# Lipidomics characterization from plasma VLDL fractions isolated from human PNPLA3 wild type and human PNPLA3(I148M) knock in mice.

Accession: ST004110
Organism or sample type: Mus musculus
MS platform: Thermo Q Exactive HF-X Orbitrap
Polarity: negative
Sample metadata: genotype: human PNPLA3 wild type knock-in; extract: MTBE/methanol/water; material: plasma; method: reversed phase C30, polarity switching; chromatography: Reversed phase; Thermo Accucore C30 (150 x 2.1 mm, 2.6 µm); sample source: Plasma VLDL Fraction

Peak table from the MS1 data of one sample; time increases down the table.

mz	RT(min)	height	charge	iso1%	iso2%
576.882	3.89	4.7e4	-	-	-
357.905	3.90	1.3e5	-	-	-
522.910	3.90	6.2e4	-	-	-
470.913	3.90	5.4e4	-	-	-
239.067	3.90	5.2e4	-	-	-
294.179	3.90	5.1e4	-	-	-
253.145	3.90	4.8e4	-	-	-
272.051	3.93	5.9e4	-	-	-
294.954	3.95	5.3e4	-	-	-
481.924	3.96	5.4e4	-	-	-
505.904	3.96	5.1e4	-	-	-
602.854	3.98	6.1e4	-	-	-
249.219	3.98	4.9e4	-	-	-
249.002	3.99	1.8e5	-	-	-
204.957	3.99	5.8e4	-	-	-
472.911	3.99	4.9e4	-	-	-
248.940	4.01	1.8e5	-	-	-
249.011	4.01	6.7e4	-	-	-
658.820	4.01	6.4e4	-	-	-
548.883	4.02	5.0e4	-	-	-
572.822	4.04	6.0e4	-	-	-
490.858	4.04	5.6e4	-	-	-
224.974	4.07	8.9e4	-	-	-
540.924	4.08	6.9e4	-	-	-
452.923	4.10	5.7e4	-	-	-
634.880	4.11	5.4e4	-	-	-
239.903	4.13	6.1e4	-	-	-
506.872	4.14	7.3e4	-	-	-
225.897	4.16	1.4e5	-	-	-
304.914	4.16	7.0e4	-	-	-
588.836	4.17	5.5e4	-	-	-
316.096	4.17	5.1e4	-	-	-
249.006	4.19	2.0e5	-	-	-
347.876	4.19	1.4e5	-	-	-
362.876	4.19	1.3e5	-	-	-
224.803	4.19	7.3e4	-	-	-
548.882	4.19	5.5e4	-	-	-
248.937	4.20	1.3e5	-	-	-
390.822	4.20	6.2e4	-	-	-
212.979	4.20	5.3e4	-	-	-
424.889	4.22	1.8e5	-	-	-
494.853	4.22	5.9e4	-	-	-
556.871	4.23	7.1e4	-	-	-
576.883	4.23	6.6e4	-	-	-
348.857	4.23	6.3e4	-	-	-
460.892	4.25	8.1e4	-	-	-
396.892	4.25	6.0e4	-	-	-
242.177	4.25	4.8e4	-	-	-
346.997	4.26	7.5e4	-	-	-
208.073	4.26	6.8e4	-	-	-
394.891	4.26	6.5e4	-	-	-
338.271	4.31	1.5e5	-	-	-
249.014	4.31	6.2e4	-	-	-
249.119	4.31	5.9e4	-	-	-
247.795	4.32	4.8e4	-	-	-
503.906	4.34	5.3e4	-	-	-
248.949	4.36	1.9e5	-	-	-
212.979	4.36	5.1e4	-	-	-
248.730	4.39	9.4e4	-	-	-
481.923	4.41	4.9e4	-	-	-
219.098	4.41	4.8e4	-	-	-
239.903	4.41	4.7e4	-	-	-
514.894	4.42	6.0e4	-	-	-
438.808	4.42	5.5e4	-	-	-
356.888	4.42	4.9e4	-	-	-
470.913	4.44	5.4e4	-	-	-
294.954	4.45	7.0e4	-	-	-
393.943	4.45	5.1e4	-	-	-
590.898	4.47	5.1e4	-	-	-
230.041	4.50	6.0e4	-	-	-
245.989	4.50	4.9e4	-	-	-
303.914	4.51	8.1e4	-	-	-
490.859	4.51	5.5e4	-	-	-
224.973	4.53	1.0e5	-	-	-
224.803	4.54	7.2e4	-	-	-
247.794	4.54	6.8e4	-	-	-
326.270	4.56	8.9e4	-	-	-
390.822	4.56	8.1e4	-	-	-
250.161	4.56	5.5e4	-	-	-
204.957	4.56	5.0e4	-	-	-
248.949	4.57	1.5e5	-	-	-
658.820	4.57	6.4e4	-	-	-
638.813	4.57	5.9e4	-	-	-
587.906	4.57	5.6e4	-	-	-
249.009	4.59	1.4e5	-	-	-
514.921	4.59	9.0e4	-	-	-
576.883	4.60	6.9e4	-	-	-
356.914	4.60	6.4e4	-	-	-
249.002	4.62	2.1e5	-	-	-
573.892	4.63	4.7e4	-	-	-
508.893	4.66	7.5e4	-	-	-
471.943	4.66	5.8e4	-	-	-
242.177	4.66	5.5e4	-	-	-
621.868	4.71	5.8e4	-	-	-
245.989	4.71	5.5e4	-	-	-
235.919	4.72	5.9e4	-	-	-
316.961	4.72	5.1e4	-	-	-
249.010	4.74	1.0e5	-	-	-
380.931	4.74	6.0e4	-	-	-
244.056	4.77	7.0e4	-	-	-
333.247	4.77	5.4e4	-	-	-
644.804	4.78	5.1e4	-	-	-
248.829	4.80	7.4e4	-	-	-
494.853	4.80	5.9e4	-	-	-
396.892	4.80	5.8e4	-	-	-
470.913	4.80	5.5e4	-	-	-
224.969	4.81	1.1e5	-	-	-
602.854	4.81	7.3e4	-	-	-
590.898	4.81	7.2e4	-	-	-
212.965	4.81	5.9e4	-	-	-
634.881	4.81	5.6e4	-	-	-
584.841	4.81	4.8e4	-	-	-
204.957	4.84	6.1e4	-	-	-
316.096	4.84	5.9e4	-	-	-
328.904	4.86	5.2e4	-	-	-
247.795	4.90	5.4e4	-	-	-
219.098	4.91	8.0e4	-	-	-
544.847	4.91	4.7e4	-	-	-
248.949	4.93	1.6e5	-	-	-
250.981	4.93	1.1e5	-	-	-
239.903	4.93	1.0e5	-	-	-
285.909	4.93	9.5e4	-	-	-
568.363	4.93	8.1e4	-	-	-
325.185	4.93	8.0e4	-	-	-
492.856	4.93	7.6e4	-	-	-
522.910	4.94	7.4e4	-	-	-
230.041	4.96	5.1e4	-	-	-
272.051	4.96	4.8e4	-	-	-
576.882	4.99	6.9e4	-	-	-
561.879	4.99	6.0e4	-	-	-
668.843	5.00	6.8e4	-	-	-
212.979	5.00	6.8e4	-	-	-
212.965	5.00	6.2e4	-	-	-
249.120	5.00	5.8e4	-	-	-
582.883	5.00	5.5e4	-	-	-
504.879	5.00	4.8e4	-	-	-
248.730	5.02	9.9e4	-	-	-
514.894	5.02	6.9e4	-	-	-
472.911	5.02	6.5e4	-	-	-
359.903	5.02	5.3e4	-	-	-
239.067	5.04	5.3e4	-	-	-
548.882	5.05	5.5e4	-	-	-
357.091	5.07	6.6e4	-	-	-
251.092	5.07	5.4e4	-	-	-
470.913	5.08	5.2e4	-	-	-
376.068	5.10	7.9e4	-	-	-
242.177	5.10	6.6e4	-	-	-
508.893	5.11	8.0e4	-	-	-
245.989	5.11	6.0e4	-	-	-
224.803	5.11	5.8e4	-	-	-
636.878	5.11	5.0e4	-	-	-
249.117	5.13	8.1e4	-	-	-
316.096	5.14	5.6e4	-	-	-
356.914	5.17	6.5e4	-	-	-
235.919	5.18	4.9e4	-	-	-
248.830	5.20	8.4e4	-	-	-
371.119	5.20	6.2e4	-	-	-
250.161	5.22	6.1e4	-	-	-
247.794	5.22	5.1e4	-	-	-
212.965	5.23	5.8e4	-	-	-
548.948	5.23	5.4e4	-	-	-
250.981	5.25	1.3e5	-	-	-
426.886	5.25	7.8e4	-	-	-
222.898	5.25	7.2e4	-	-	-
390.822	5.25	6.0e4	-	-	-
239.067	5.25	5.0e4	-	-	-
242.177	5.26	7.6e4	-	-	-
221.801	5.26	7.2e4	-	-	-
480.961	5.26	6.1e4	-	-	-
490.859	5.28	5.3e4	-	-	-
566.893	5.28	5.2e4	-	-	-
598.922	5.29	6.9e4	-	-	-
212.979	5.29	6.5e4	-	-	-
262.990	5.31	7.0e4	-	-	-
472.911	5.31	5.1e4	-	-	-
632.883	5.32	7.0e4	-	-	-
534.866	5.32	5.6e4	-	-	-
572.822	5.32	5.6e4	-	-	-
668.843	5.32	5.4e4	-	-	-
644.805	5.35	5.8e4	-	-	-
248.949	5.36	1.8e5	-	-	-
396.892	5.36	4.9e4	-	-	-
316.096	5.38	5.7e4	-	-	-
503.907	5.39	5.2e4	-	-	-
554.939	5.39	4.8e4	-	-	-
394.891	5.41	5.5e4	-	-	-
316.961	5.41	4.8e4	-	-	-
224.968	5.42	1.1e5	-	-	-
248.946	5.44	1.4e5	-	-	-
600.919	5.44	6.8e4	-	-	-
584.841	5.44	6.3e4	-	-	-
548.883	5.44	5.2e4	-	-	-
356.889	5.44	4.7e4	-	-	-
239.903	5.45	7.7e4	-	-	-
480.961	5.45	5.8e4	-	-	-
209.926	5.45	5.8e4	-	-	-
235.919	5.45	5.8e4	-	-	-
587.906	5.45	4.8e4	-	-	-
248.730	5.47	8.1e4	-	-	-
494.853	5.48	5.9e4	-	-	-
